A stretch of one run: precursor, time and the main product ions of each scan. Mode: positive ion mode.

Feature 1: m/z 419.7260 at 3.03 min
"120.0796","24"
"212.9961","21"
"217.1344","22"
"228.9196","29"
"230.1097","100"
"231.1108","5"
"234.0231","18"
"249.0826","26"
"252.1339","34"
"263.8820","18"
"281.0514","22"
"325.7579","11"
"331.2118","12"
"358.8862","30"
"365.2239","62"
"366.3099","10"
"383.1808","12"
"400.1449","22"
"403.1339","18"
"408.1645","13"
"409.1962","35"

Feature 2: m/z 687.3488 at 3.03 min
"212.1405","9"
"223.1420","7"
"229.0513","9"
"270.0070","5"
"293.1391","26"
"294.1319","8"
"325.1480","8"
"347.8854","13"
"349.9436","9"
"353.1463","8"
"355.1672","100"
"356.1757","10"
"381.0843","7"
"398.0796","5"
"417.1336","6"
"428.2582","8"
"431.0935","7"
"468.0617","6"
"479.1561","7"
"492.4337","9"
"522.8530","8"
"590.0848","6"
"603.7317","10"
"609.0267","7"
"612.1848","9"
"612.5167","7"
"629.1041","6"
"666.7309","11"

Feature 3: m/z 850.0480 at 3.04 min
"221.0811","29"
"233.8597","22"
"299.9197","19"
"307.0004","23"
"321.9829","17"
"328.9731","44"
"332.0975","24"
"350.1191","37"
"448.5438","18"
"448.8268","21"
"471.9630","20"
"543.9627","33"
"604.9818","18"
"638.8227","22"
"642.3478","18"
"651.0796","22"
"652.5533","33"
"672.1076","20"
"675.9874","37"
"676.9855","18"
"692.9418","18"
"700.5598","24"
"725.0169","27"
"733.8357","22"
"808.0135","100"
"808.9902","44"
"847.3574","29"
"850.0477","70"

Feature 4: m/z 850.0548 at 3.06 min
"175.9802","9"
"209.9482","11"
"226.1080","10"
"230.1102","8"
"235.9736","11"
"236.9637","11"
"256.8645","10"
"275.8383","8"
"307.0040","8"
"315.9343","9"
"321.9510","10"
"345.8810","10"
"346.9761","12"
"365.0045","9"
"419.1417","9"
"429.9525","10"
"472.8736","13"
"520.2991","9"
"649.2669","10"
"655.9637","9"
"675.9845","9"
"693.9786","11"
"728.1957","11"
"776.8543","11"
"799.4904","11"
"807.9980","100"
"809.0113","32"
"850.0484","38"

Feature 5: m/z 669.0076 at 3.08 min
"200.1436","13"
"213.9609","10"
"254.1601","13"
"267.9420","15"
"268.9813","11"
"272.9851","9"
"328.9697","9"
"338.1928","11"
"343.1431","9"
"345.0028","82"
"347.0024","52"
"347.3420","10"
"347.9989","16"
"348.9669","11"
"349.0023","22"
"354.9304","13"
"386.0231","9"
"393.9550","14"
"415.9748","10"
"464.2407","10"
"490.1960","17"
"540.9958","9"
"558.0099","25"
"594.3253","9"
"621.9463","12"
"622.0311","100"
"623.0378","29"
"630.9537","9"

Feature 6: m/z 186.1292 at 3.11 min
"83.8890","10"
"110.0333","18"
"124.9527","19"
"127.0863","30"
"140.9306","5"
"145.1023","68"
"158.1178","38"
"161.9714","23"
"163.1095","100"
"163.1372","22"
"164.1160","38"
"168.0990","38"
"182.9588","30"

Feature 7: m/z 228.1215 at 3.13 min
"96.0873","13"
"113.9624","19"
"150.0240","8"
"163.9434","9"
"169.0526","17"
"183.1454","16"
"185.8855","22"
"186.9447","21"
"186.9861","10"
"191.9132","15"
"200.9662","8"
"209.9710","15"
"228.1245","100"

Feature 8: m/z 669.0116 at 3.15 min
"231.9280","3"
"255.1084","3"
"271.0159","4"
"302.0136","3"
"320.8876","3"
"325.0182","3"
"344.0672","4"
"345.0021","100"
"345.9619","3"
"346.0111","4"
"346.9969","49"
"348.0003","9"
"348.9975","6"
"361.1848","3"
"363.0137","3"
"364.9848","3"
"383.9845","3"
"386.0219","3"
"388.0296","8"
"413.9847","3"
"465.1866","4"
"475.9210","3"
"610.8852","3"
"622.0233","22"
"622.0681","5"
"622.9741","5"
"623.0251","5"
"652.9662","3"

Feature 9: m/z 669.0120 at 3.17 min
"167.9541","12"
"196.1413","15"
"242.9240","18"
"269.8948","7"
"292.9259","14"
"318.0063","9"
"323.1363","7"
"325.1501","18"
"331.9545","7"
"345.0016","100"
"346.8744","12"
"346.9976","63"
"347.0388","10"
"347.9974","11"
"364.9901","10"
"365.1564","12"
"376.0009","8"
"386.0278","11"
"447.1156","10"
"455.9877","9"
"475.9933","23"
"489.9384","13"
"540.0038","27"
"601.9844","9"
"605.1714","8"
"621.9509","14"
"622.0242","74"
"623.0339","26"

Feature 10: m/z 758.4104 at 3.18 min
"160.1416","7"
"199.0842","8"
"200.1232","7"
"217.1380","20"
"218.1272","7"
"227.1047","33"
"229.1164","15"
"245.1246","23"
"257.9847","7"
"268.1807","7"
"269.1609","8"
"316.1714","6"
"333.1817","7"
"341.9453","6"
"344.1816","91"
"345.1850","7"
"347.9605","6"
"353.1755","7"
"374.2125","8"
"395.6754","6"
"399.1520","9"
"491.2331","7"
"492.2596","8"
"588.3065","22"
"589.3041","28"
"723.4042","9"
"756.4376","7"
"758.4071","100"

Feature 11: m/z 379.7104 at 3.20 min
"80.9479","24"
"101.0593","19"
"102.0569","29"
"103.0598","21"
"116.0546","31"
"118.0879","100"
"147.1136","19"
"188.8679","16"
"197.0857","17"
"199.1281","22"
"201.0015","16"
"221.1481","22"
"227.1019","28"
"228.0983","25"
"229.1155","18"
"231.1166","17"
"244.1310","28"
"245.1321","19"
"246.1085","17"
"259.1445","16"
"286.1536","23"
"314.1577","22"
"317.2053","16"
"321.6614","26"
"324.7959","14"
"326.1777","20"
"327.1711","22"
"359.2047","17"

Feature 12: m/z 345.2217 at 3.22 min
"86.0945","35"
"110.0712","39"
"116.0708","88"
"178.1315","38"
"183.1534","51"
"195.0917","32"
"208.9749","27"
"213.1258","32"
"215.0700","32"
"223.1556","33"
"224.1632","27"
"228.1227","39"
"229.1287","41"
"229.1524","100"
"230.1601","32"
"242.0595","21"
"248.1129","31"
"251.1505","96"
"261.1368","19"
"269.1585","21"
"270.9994","42"
"293.1780","28"
"303.2461","33"
"304.0646","25"
"310.2120","29"
"314.1365","24"
"324.2149","29"
"343.1825","45"

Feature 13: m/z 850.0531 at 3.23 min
"226.1031","19"
"227.9177","11"
"232.0289","10"
"252.1097","12"
"288.0019","10"
"307.2635","13"
"321.9576","14"
"326.9861","14"
"381.0133","10"
"432.8807","10"
"442.2968","11"
"493.7745","10"
"499.4719","10"
"504.9842","10"
"508.0261","16"
"543.9613","31"
"544.9585","12"
"618.2186","12"
"624.9230","10"
"643.1903","11"
"675.9667","9"
"696.9849","16"
"698.8273","9"
"702.0377","10"
"790.9231","10"
"807.9933","100"
"809.0042","31"
"850.0422","36"

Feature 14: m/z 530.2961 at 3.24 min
"132.1025","12"
"155.0696","5"
"185.1330","6"
"185.1664","6"
"186.1206","5"
"219.1325","8"
"221.0847","7"
"229.1546","98"
"230.1530","18"
"256.1457","5"
"274.1581","5"
"286.1315","5"
"297.1639","5"
"302.1555","5"
"303.1600","4"
"305.1285","5"
"311.8802","4"
"331.0401","5"
"333.0974","4"
"334.0986","7"
"342.0314","6"
"357.0893","6"
"369.2117","5"
"376.1900","4"
"462.1399","4"
"491.6823","6"
"513.3060","8"
"530.2952","100"

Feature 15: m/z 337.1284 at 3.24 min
"98.9756","16"
"100.0771","17"
"106.0670","39"
"107.0676","17"
"111.0936","18"
"119.0465","13"
"123.0562","20"
"128.0544","17"
"130.0757","15"
"134.0581","25"
"160.0404","100"
"174.0608","59"
"187.0877","14"
"192.1102","14"
"195.1050","13"
"199.0564","15"
"201.0292","14"
"201.0721","25"
"206.0805","18"
"210.0916","12"
"242.0629","14"
"243.0687","18"
"250.0853","21"
"297.0974","33"
"308.1060","12"
"324.1379","28"
"332.1200","14"
"333.0879","16"

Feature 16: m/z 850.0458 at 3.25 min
"180.1142","9"
"228.0029","10"
"232.9249","9"
"276.9713","11"
"285.1441","7"
"340.9190","14"
"455.1901","7"
"460.2200","7"
"491.9491","14"
"524.0811","16"
"561.9536","10"
"563.9711","13"
"577.2269","13"
"610.0508","14"
"610.9467","18"
"615.9703","9"
"627.0732","7"
"655.9525","8"
"675.9814","12"
"686.4250","9"
"731.3704","9"
"783.9874","9"
"807.9983","100"
"808.0673","12"
"808.9331","7"
"809.0232","23"
"840.6031","6"
"850.0533","28"

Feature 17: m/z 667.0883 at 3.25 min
"227.0462","6"
"247.9350","8"
"264.2979","3"
"271.9703","7"
"292.9418","6"
"303.8577","3"
"309.9421","6"
"328.9991","6"
"331.9561","8"
"333.9450","7"
"356.8193","3"
"368.8218","5"
"395.9710","5"
"452.0914","7"
"458.2524","6"
"477.9881","12"
"478.0651","6"
"541.0170","7"
"542.9667","11"
"571.9313","7"
"600.2336","10"
"618.3806","11"
"619.3166","4"
"621.9714","14"
"622.0319","100"
"623.0324","10"
"624.0571","8"
"665.4148","8"

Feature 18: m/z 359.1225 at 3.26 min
"106.0650","67"
"114.0359","29"
"116.0638","12"
"119.0476","12"
"128.0583","13"
"151.0863","20"
"157.0786","14"
"160.0429","100"
"163.0831","11"
"175.0872","14"
"176.0881","12"
"191.0855","25"
"192.0799","12"
"200.0335","16"
"201.0774","12"
"207.0991","15"
"213.0713","12"
"218.0397","11"
"244.1480","11"
"246.1598","11"
"290.1270","11"
"307.1110","25"
"315.1091","12"
"324.1363","76"
"333.0951","67"
"334.0952","27"
"337.1244","20"
"350.1194","18"

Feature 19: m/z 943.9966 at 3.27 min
"156.0360","25"
"225.1475","16"
"268.8568","13"
"325.9584","15"
"329.2077","12"
"416.0215","16"
"424.9771","22"
"470.8052","13"
"558.9379","11"
"587.0406","10"
"653.0493","11"
"653.8253","18"
"661.3226","5"
"673.2426","10"
"699.3608","16"
"703.9894","12"
"772.8153","16"
"780.1174","11"
"809.1444","16"
"844.3596","18"
"871.4833","7"
"885.3532","8"
"892.8516","17"
"896.9713","4"
"911.7968","11"
"923.8866","10"
"943.9851","100"

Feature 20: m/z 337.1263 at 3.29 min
"106.0647","18"
"114.0363","27"
"133.0298","13"
"134.0622","37"
"160.0426","100"
"161.0493","16"
"162.0404","11"
"174.0542","13"
"183.0380","13"
"184.1048","16"
"189.0656","22"
"191.0862","16"
"201.1504","11"
"202.0701","25"
"213.1291","15"
"216.0789","13"
"259.0806","24"
"272.1333","12"
"277.0952","13"
"289.1032","17"
"290.0962","13"
"299.1190","14"
"305.1203","12"
"313.1999","17"
"323.1554","14"
"324.1399","69"
"325.1428","20"
"333.0886","87"

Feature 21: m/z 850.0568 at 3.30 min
"226.1893","27"
"227.9702","28"
"228.1239","49"
"228.9078","22"
"247.0048","23"
"278.9712","23"
"297.9386","24"
"311.0920","21"
"376.0189","15"
"392.9845","17"
"460.9828","19"
"471.9586","20"
"472.9259","17"
"540.0063","16"
"544.9678","25"
"671.0638","20"
"675.9652","22"
"694.0258","16"
"713.5498","26"
"734.3199","24"
"744.1913","18"
"771.7618","19"
"794.2377","22"
"803.9559","15"
"807.9977","100"
"809.0062","30"
"830.0435","18"
"847.5309","31"

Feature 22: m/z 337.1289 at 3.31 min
"97.0449","10"
"106.0654","29"
"106.0830","9"
"107.9678","8"
"115.0214","17"
"133.0316","16"
"146.0631","10"
"146.0841","12"
"151.1055","9"
"160.0424","100"
"163.0738","10"
"173.0691","9"
"174.0617","10"
"176.0603","11"
"177.0593","9"
"192.0918","9"
"214.0931","10"
"217.0578","11"
"250.1412","11"
"271.1174","8"
"279.1301","15"
"297.0992","10"
"303.1629","16"
"315.1082","9"
"321.2058","9"
"324.1336","30"
"325.1356","12"
"333.0898","32"

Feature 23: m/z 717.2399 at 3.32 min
"132.0461","15"
"134.0596","13"
"199.1050","16"
"212.1127","16"
"213.0671","20"
"220.9258","15"
"261.0715","15"
"304.0266","14"
"306.1257","14"
"307.1160","31"
"324.1415","58"
"351.1266","18"
"355.1605","14"
"385.1812","18"
"413.9608","16"
"443.1721","18"
"449.1590","14"
"485.1638","12"
"503.7931","15"
"514.2166","37"
"515.2128","18"
"522.8965","15"
"524.1883","19"
"627.4697","22"
"673.2415","100"
"674.2510","47"
"675.2513","19"
"717.2435","16"

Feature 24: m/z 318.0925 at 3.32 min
"144.1148","17"
"146.9964","5"
"156.0171","13"
"162.8308","9"
"167.0126","11"
"169.0085","16"
"211.1119","15"
"212.0708","12"
"216.0506","100"
"216.2434","5"
"218.8700","17"
"226.0522","37"
"228.0441","16"
"233.2356","6"
"235.8439","10"
"239.1203","11"
"241.7823","15"
"244.0607","11"
"246.0549","40"
"246.0842","13"
"258.0427","13"
"258.0641","14"
"278.0462","7"
"283.0466","15"
"303.2531","8"
"318.0886","30"

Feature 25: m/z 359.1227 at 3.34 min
"87.0230","7"
"106.0663","14"
"107.0684","7"
"114.0374","25"
"117.0573","8"
"159.0696","6"
"160.0442","100"
"161.0480","20"
"164.0695","7"
"173.0701","11"
"175.0883","18"
"202.1665","7"
"214.0839","6"
"217.0706","7"
"219.1064","8"
"223.1026","7"
"231.0906","6"
"261.1024","6"
"263.9491","6"
"278.1308","7"
"279.1138","13"
"320.0171","7"
"324.1372","31"
"325.1490","7"
"328.1173","8"
"333.0914","18"
"338.1346","7"
"349.1782","7"

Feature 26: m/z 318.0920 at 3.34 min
"133.0892","19"
"167.0135","8"
"168.0247","16"
"184.0459","11"
"188.0248","11"
"216.0489","100"
"217.0492","12"
"226.0310","7"
"244.0434","14"
"246.0535","90"
"247.1207","5"
"257.1363","19"
"258.0587","57"
"259.0708","18"
"264.0562","16"
"282.9177","10"
"287.0826","17"
"313.0033","10"
"316.1760","12"

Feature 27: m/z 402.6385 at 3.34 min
"87.0445","14"
"106.0623","13"
"145.0745","17"
"155.1012","13"
"156.0105","12"
"160.0140","5"
"160.0400","100"
"162.0457","9"
"168.9420","10"
"174.0578","4"
"191.0776","14"
"201.0662","7"
"213.0620","14"
"213.8920","9"
"237.9477","5"
"241.0542","10"
"259.0706","10"
"260.9735","12"
"261.0860","19"
"277.9979","13"
"296.0916","10"
"296.1213","25"
"299.1006","7"
"333.0923","7"
"334.1122","10"
"384.1690","12"
"387.0217","12"
"401.0036","8"

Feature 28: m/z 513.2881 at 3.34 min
"120.0952","10"
"157.1395","6"
"168.1204","6"
"171.1487","21"
"177.0210","6"
"195.1128","7"
"197.1519","8"
"217.1336","12"
"227.0995","7"
"245.1124","100"
"246.1131","15"
"256.9711","5"
"263.1498","6"
"279.1794","5"
"340.0750","6"
"359.1913","6"
"389.1869","6"
"414.7214","11"
"415.2205","9"
"416.2315","8"
"427.2671","6"
"428.2642","7"
"430.2777","5"
"450.2357","7"
"455.2683","15"
"481.9049","5"
"486.2574","6"
"504.2835","5"

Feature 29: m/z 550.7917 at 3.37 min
"115.0865","9"
"133.9655","17"
"136.0726","9"
"184.1139","14"
"212.1060","10"
"230.1141","100"
"230.1579","12"
"231.1161","25"
"235.1444","10"
"242.1838","12"
"245.1297","13"
"263.1351","11"
"266.0391","9"
"268.9309","10"
"300.0971","14"
"304.9978","10"
"365.1877","8"
"399.2072","9"
"419.7224","10"
"434.2711","12"
"449.7288","11"
"454.1762","8"
"470.2227","8"
"507.2650","12"
"508.2623","8"
"525.9903","12"
"527.0107","21"
"538.5006","24"

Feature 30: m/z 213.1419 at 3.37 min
"111.0435","11"
"127.0350","14"
"127.0591","14"
"131.9316","9"
"145.0353","14"
"167.0104","9"
"180.0977","8"
"195.1266","33"
"197.1171","21"
"213.1421","100"

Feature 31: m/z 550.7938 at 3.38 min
"156.9807","20"
"205.0769","30"
"217.1218","24"
"225.9288","20"
"227.1646","18"
"230.1116","100"
"230.2265","18"
"231.1202","30"
"235.1410","19"
"236.1434","21"
"245.1274","18"
"252.1370","32"
"263.1316","56"
"283.1188","19"
"317.9371","21"
"338.1871","19"
"338.2256","19"
"365.2142","22"
"366.2201","21"
"371.0870","18"
"455.2703","20"
"470.5242","18"
"508.9181","20"
"508.9711","26"
"513.9385","30"
"514.9594","23"
"526.9800","21"
"539.8039","24"

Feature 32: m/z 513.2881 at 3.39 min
"171.1434","42"
"185.0903","17"
"201.1403","21"
"217.1282","24"
"245.1124","100"
"246.1126","21"
"311.2696","19"
"314.2173","13"
"325.1595","16"
"326.6960","23"
"342.1772","35"
"351.0949","19"
"357.8106","19"
"358.2119","12"
"369.1856","16"
"387.8787","11"
"413.2432","19"
"423.1706","26"
"449.0444","13"
"455.2625","13"
"455.2987","17"
"492.1447","21"
"498.2724","16"

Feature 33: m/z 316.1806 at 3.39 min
"91.0538","5"
"111.0823","2"
"163.0726","100"
"164.0723","4"
"165.0666","4"
"177.0872","18"
"179.1091","5"
"207.0995","13"
"208.1015","3"
"231.0702","5"
"239.0792","6"
"239.1251","80"
"240.1266","18"
"280.1457","2"
"293.8932","7"
"297.0247","5"
"298.2411","5"

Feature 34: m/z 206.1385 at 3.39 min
"102.0558","16"
"133.9733","13"
"170.1190","15"
"171.1211","23"
"188.1258","11"
"206.1366","100"

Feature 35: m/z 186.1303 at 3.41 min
"88.0743","20"
"95.0142","19"
"113.9614","12"
"130.0861","13"
"143.9335","13"
"145.1052","60"
"146.1158","21"
"163.0870","39"
"163.1138","100"
"163.9402","15"
"164.1097","4"
"182.1222","16"
"186.1296","61"

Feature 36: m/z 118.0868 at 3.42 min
"96.5158","27"
"118.0874","100"

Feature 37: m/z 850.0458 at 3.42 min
"218.0201","10"
"228.1339","22"
"238.9535","19"
"274.9165","12"
"299.9324","16"
"333.0600","11"
"341.1656","15"
"354.7865","13"
"369.1889","10"
"370.0413","15"
"431.9301","21"
"463.0346","19"
"543.9730","16"
"579.1219","18"
"609.8740","10"
"654.0696","15"
"655.9631","11"
"676.0029","10"
"699.2263","10"
"712.0334","14"
"744.8707","10"
"761.2417","10"
"801.2991","11"
"807.9990","100"
"808.0690","31"
"809.0080","24"
"819.2947","16"
"830.8472","10"

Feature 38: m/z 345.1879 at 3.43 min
"155.1434","9"
"163.0724","83"
"164.0808","16"
"164.9756","14"
"177.0887","98"
"177.1257","8"
"178.0951","20"
"179.9895","4"
"207.0992","100"
"208.1137","1"
"209.1165","13"
"239.1267","17"
"246.0147","6"
"254.1436","7"
"255.1192","6"
"269.1330","45"
"276.9025","7"
"283.1461","7"
"290.8490","5"
"303.1340","9"
"315.1743","26"

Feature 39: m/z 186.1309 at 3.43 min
"75.0234","25"
"99.0625","19"
"145.9539","24"
"163.1128","100"
"181.9465","28"

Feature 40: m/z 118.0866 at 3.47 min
"91.0513","6"
"96.0108","17"
"113.9602","12"
"118.0836","100"

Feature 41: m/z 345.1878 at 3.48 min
"97.0776","23"
"163.0732","17"
"164.0812","17"
"177.0834","25"
"207.1008","100"
"218.9727","30"
"239.1323","20"
"248.0860","11"
"253.1295","11"
"258.0609","2"
"258.8922","12"
"269.1533","24"
"283.1502","25"
"288.8325","12"
"290.1884","11"
"315.1770","8"
"331.0052","18"
"343.2306","16"

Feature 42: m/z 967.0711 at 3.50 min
"222.9617","4"
"232.9234","5"
"252.9156","3"
"259.0591","7"
"268.0374","5"
"269.2298","5"
"290.9190","4"
"321.9282","4"
"361.9349","4"
"362.9359","5"
"369.9694","4"
"435.9631","3"
"453.9497","5"
"486.1376","3"
"490.8434","3"
"551.5479","4"
"563.9686","3"
"585.8593","5"
"619.2909","4"
"677.9277","4"
"700.2736","5"
"722.1906","3"
"724.3132","4"
"758.7501","4"
"789.9881","11"
"922.0084","100"
"923.0122","23"
"924.0232","8"

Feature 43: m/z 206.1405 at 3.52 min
"96.0528","16"
"175.9090","10"
"187.0042","5"
"188.1324","12"
"188.1723","15"
"206.1372","100"

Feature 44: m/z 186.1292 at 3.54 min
"116.9720","17"
"123.1198","13"
"139.1118","22"
"145.1049","38"
"146.1061","14"
"163.0006","21"
"163.1121","19"
"164.1146","31"
"169.1219","18"
"181.1165","12"
"186.1309","100"

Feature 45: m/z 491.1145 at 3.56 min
"162.0890","5"
"167.0184","8"
"168.0161","6"
"183.1540","7"
"185.0245","4"
"190.0869","5"
"226.0514","15"
"227.0569","8"
"229.0964","4"
"244.0262","6"
"244.0602","23"
"246.0580","100"
"247.0619","15"
"248.0668","5"
"263.1190","5"
"264.0681","10"
"267.0161","4"
"268.0434","5"
"276.0800","5"
"281.8001","5"
"287.0853","6"
"345.2569","4"
"367.0414","6"
"428.0882","6"
"432.1364","5"
"434.9379","4"
"443.9433","5"
"465.1731","5"

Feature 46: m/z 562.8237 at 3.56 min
"118.0836","9"
"171.1494","16"
"177.0073","9"
"199.1065","27"
"199.1441","19"
"214.1315","9"
"217.1307","29"
"227.0931","10"
"233.1624","14"
"247.1249","8"
"283.0684","8"
"296.1996","9"
"314.1937","8"
"342.1834","23"
"344.1815","100"
"345.1769","16"
"357.1750","9"
"373.1759","11"
"374.7300","10"
"378.1351","9"
"405.2249","11"
"427.2706","13"
"444.2543","8"
"455.2682","32"
"463.7553","35"
"464.2525","43"
"472.2368","12"
"555.3312","10"

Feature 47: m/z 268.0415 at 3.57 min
"111.0415","11"
"189.0809","7"
"210.1812","9"
"268.0404","100"

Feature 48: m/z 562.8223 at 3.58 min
"171.1474","26"
"199.1439","61"
"229.1212","14"
"239.1311","17"
"245.1293","41"
"263.0988","15"
"268.0418","15"
"298.2242","15"
"326.1774","22"
"337.1024","15"
"342.1861","20"
"344.1781","100"
"360.2212","19"
"378.9850","16"
"388.9195","22"
"406.2142","21"
"420.9969","16"
"429.2729","14"
"437.8853","15"
"454.7526","40"
"463.7497","31"
"464.2531","48"
"471.2205","14"
"472.2849","23"
"484.2337","14"
"505.7754","17"
"520.1708","17"
"555.3373","15"

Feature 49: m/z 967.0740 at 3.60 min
"120.9019","2"
"204.0026","2"
"225.9309","2"
"321.9245","5"
"339.9464","2"
"363.0115","3"
"403.2169","2"
"413.9581","2"
"431.9555","2"
"538.2227","2"
"545.9254","2"
"563.9656","4"
"565.9956","2"
"566.1094","2"
"567.1169","2"
"584.9473","2"
"657.9737","2"
"677.9758","7"
"678.9923","2"
"686.2671","2"
"789.9949","13"
"852.9926","2"
"922.0077","100"
"922.2093","2"
"923.0152","21"
"923.1202","2"
"924.0170","2"
"925.0419","2"

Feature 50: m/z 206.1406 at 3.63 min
"131.1065","15"
"143.1328","21"
"170.1218","14"
"184.9718","19"
"188.1232","13"
"206.1403","100"

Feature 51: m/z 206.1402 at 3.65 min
"165.1103","16"
"177.0853","13"
"206.1416","100"

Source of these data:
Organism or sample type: Homo sapiens
Mass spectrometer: maXis
Extract: methanol-water (4:1)
Material: saliva
Method: C18 reverse phase, ESI positive, maXis
Dentition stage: Mixed
Clinical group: severe dental caries
Project: Children Saliva
